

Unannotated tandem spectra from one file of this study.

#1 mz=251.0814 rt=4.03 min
strong (>30%): 251.081
weak (<5%): 208.063 215.856 236.058

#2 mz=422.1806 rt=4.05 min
strong (>30%): 191.903 210.128 219.860 302.052 315.299 339.123 357.134

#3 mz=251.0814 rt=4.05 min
strong (>30%): 251.081
medium (5-30%): 208.063
weak (<5%): 215.850 236.058

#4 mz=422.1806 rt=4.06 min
strong (>30%): 339.123 357.135
medium (5-30%): 81.975 113.009 219.855 341.120 356.680 400.951

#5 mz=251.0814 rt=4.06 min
strong (>30%): 208.063 251.081
weak (<5%): 195.090 222.078 223.087 236.058

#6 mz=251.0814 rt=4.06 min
strong (>30%): 180.068 208.063
medium (5-30%): 198.079 251.081
weak (<5%): 179.061 195.092

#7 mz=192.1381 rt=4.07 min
strong (>30%): 105.070 122.096 123.964 192.138
medium (5-30%): 61.011 105.963 128.020 150.951
weak (<5%): 71.049 106.967 120.940 149.006

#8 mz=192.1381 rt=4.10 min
strong (>30%): 105.070
medium (5-30%): 61.011 64.927 123.964 192.137
weak (<5%): 91.894 100.025 120.941

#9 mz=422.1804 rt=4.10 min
strong (>30%): 339.122 357.131
medium (5-30%): 96.010 412.380

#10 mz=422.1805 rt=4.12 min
strong (>30%): 72.617 181.050 357.131

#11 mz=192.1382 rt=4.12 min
strong (>30%): 105.070 122.097 123.964 192.138
medium (5-30%): 61.011 105.963 119.050 128.019 150.951
weak (<5%): 55.006 63.940 106.966

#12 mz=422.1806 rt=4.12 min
strong (>30%): 54.915 59.066 181.049 237.230 386.923

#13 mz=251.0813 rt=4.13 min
strong (>30%): 208.063 251.081
weak (<5%): 195.092 222.079 223.087 236.058

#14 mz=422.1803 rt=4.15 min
strong (>30%): 125.010 181.050 205.188 222.881 384.873 389.934

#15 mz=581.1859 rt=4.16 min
strong (>30%): 389.086
medium (5-30%): 343.081 361.092 371.076 404.110 419.134
weak (<5%): 85.028 346.068 374.063 386.099

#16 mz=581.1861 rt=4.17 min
strong (>30%): 389.086 404.110 419.133
medium (5-30%): 361.092 371.076 386.099
weak (<5%): 85.028

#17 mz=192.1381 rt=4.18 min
strong (>30%): 105.070 122.096 123.965 150.951 192.138
medium (5-30%): 61.011 105.963 119.049 128.019 168.961
weak (<5%): 54.988 146.981

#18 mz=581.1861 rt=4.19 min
strong (>30%): 389.087
medium (5-30%): 343.082 361.092 371.076 404.111 419.133
weak (<5%): 85.029 215.860 328.058 346.069 374.063 386.100

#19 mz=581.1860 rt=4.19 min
strong (>30%): 165.054 303.050 313.034 328.057 331.044 346.068 361.091 389.086
medium (5-30%): 69.033 218.199 272.068 274.048 285.039 300.063 315.051 318.073 343.082 345.060 374.063
weak (<5%): 85.029 219.065 257.046 275.054 290.078 297.041 317.066 327.049 373.052

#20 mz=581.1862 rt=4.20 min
strong (>30%): 389.086 404.110 419.133
medium (5-30%): 371.075 386.100
weak (<5%): 85.028 361.091

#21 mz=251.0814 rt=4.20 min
strong (>30%): 208.063 251.081
weak (<5%): 222.079 223.086 236.058

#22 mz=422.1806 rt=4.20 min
strong (>30%): 126.108 130.022 181.049 221.171 386.269

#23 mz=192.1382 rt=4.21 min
strong (>30%): 105.070 122.096 123.965 150.951 192.138
medium (5-30%): 61.011 119.050 128.019 168.962

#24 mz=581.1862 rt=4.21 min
strong (>30%): 389.087
medium (5-30%): 343.081 361.092 371.077 404.110 419.134
weak (<5%): 215.877 346.069 386.098

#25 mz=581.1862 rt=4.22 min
strong (>30%): 165.055 303.050 328.058 331.044 346.068 361.092 389.087
medium (5-30%): 69.034 85.028 285.038 300.062 313.035 343.081 356.052 373.054 374.062
weak (<5%): 172.862 219.064 219.879 233.078 274.045 275.054 315.050 318.071 327.048 345.061 359.035

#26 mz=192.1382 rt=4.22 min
strong (>30%): 105.070 123.964
medium (5-30%): 64.927 120.940 192.138
weak (<5%): 61.011 65.017 79.054 105.962 112.114 117.016 119.049 122.096 137.033 173.879

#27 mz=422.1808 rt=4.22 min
strong (>30%): 339.122
medium (5-30%): 54.963 163.075 218.804 221.174 357.131

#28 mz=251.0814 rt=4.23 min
strong (>30%): 208.063
medium (5-30%): 180.068 198.079 236.058 251.081
weak (<5%): 179.061 195.091 215.868

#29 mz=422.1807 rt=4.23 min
strong (>30%): 55.179 67.172 82.742 95.159 134.806 139.038 141.964 181.049

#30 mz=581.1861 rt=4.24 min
strong (>30%): 389.086
medium (5-30%): 215.860 343.081 361.091 371.078 404.110 419.135
weak (<5%): 215.884 389.029

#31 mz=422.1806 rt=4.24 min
strong (>30%): 110.056 180.951 181.938 211.051 221.183 245.924 288.153

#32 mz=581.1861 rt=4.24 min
strong (>30%): 303.049 328.057 331.046 346.068 389.084
medium (5-30%): 59.944 71.915 80.952 165.054 219.879 285.039 300.064 313.033 361.092 436.243

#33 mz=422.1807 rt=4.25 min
strong (>30%): 181.049 339.123 357.134
medium (5-30%): 66.929 105.855 143.894 221.175 329.095 404.108 415.807

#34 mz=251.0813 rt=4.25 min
strong (>30%): 208.063 251.081
medium (5-30%): 236.058
weak (<5%): 223.087

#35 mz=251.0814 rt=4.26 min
strong (>30%): 180.068 208.063
medium (5-30%): 184.064 198.079 236.058 251.081
weak (<5%): 179.060 183.056 195.092 215.874 219.055

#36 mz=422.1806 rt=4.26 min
strong (>30%): 51.449 58.828 69.733 80.389 116.858 221.171 311.836 343.627

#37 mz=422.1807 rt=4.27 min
strong (>30%): 339.123 357.131
medium (5-30%): 52.729 55.359 59.327 67.833 68.901 84.255 86.616 105.830 202.334 408.540

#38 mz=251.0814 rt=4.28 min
strong (>30%): 180.068 208.063
medium (5-30%): 184.063 198.079 236.058 251.081
weak (<5%): 183.055 195.092 219.055

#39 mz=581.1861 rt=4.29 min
strong (>30%): 389.086
medium (5-30%): 215.870 361.091 371.075
weak (<5%): 84.103 93.063 368.026 404.108

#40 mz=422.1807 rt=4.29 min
strong (>30%): 307.853 332.392 342.996 358.104 364.429

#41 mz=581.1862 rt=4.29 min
strong (>30%): 215.869 346.069
medium (5-30%): 304.247 328.056 331.043 361.090 403.481

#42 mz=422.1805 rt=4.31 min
strong (>30%): 214.944
medium (5-30%): 52.267 99.845 149.669 181.050 181.773 214.918 400.595

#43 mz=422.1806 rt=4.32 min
strong (>30%): 339.122 357.132
medium (5-30%): 51.060 181.049 349.908

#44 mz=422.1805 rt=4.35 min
strong (>30%): 53.905 161.927 221.177 291.146 304.261 339.121 417.085

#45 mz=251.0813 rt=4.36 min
strong (>30%): 180.068 208.063
medium (5-30%): 198.078 236.057 251.081
weak (<5%): 184.062 195.091 215.867

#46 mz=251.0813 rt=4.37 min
strong (>30%): 208.063 251.081
medium (5-30%): 236.058
weak (<5%): 215.856 223.087

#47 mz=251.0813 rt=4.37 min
strong (>30%): 251.081
weak (<5%): 208.063 218.188 236.057

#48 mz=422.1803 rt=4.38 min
strong (>30%): 215.829 215.855 339.123 357.133
medium (5-30%): 52.069 181.049

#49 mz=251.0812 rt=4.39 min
strong (>30%): 251.081
weak (<5%): 208.063 218.189 236.058

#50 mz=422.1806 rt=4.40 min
strong (>30%): 215.852 339.123 357.133
medium (5-30%): 150.118 176.813 215.828 304.258

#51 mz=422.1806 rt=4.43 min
strong (>30%): 105.941 221.165 346.371 417.044
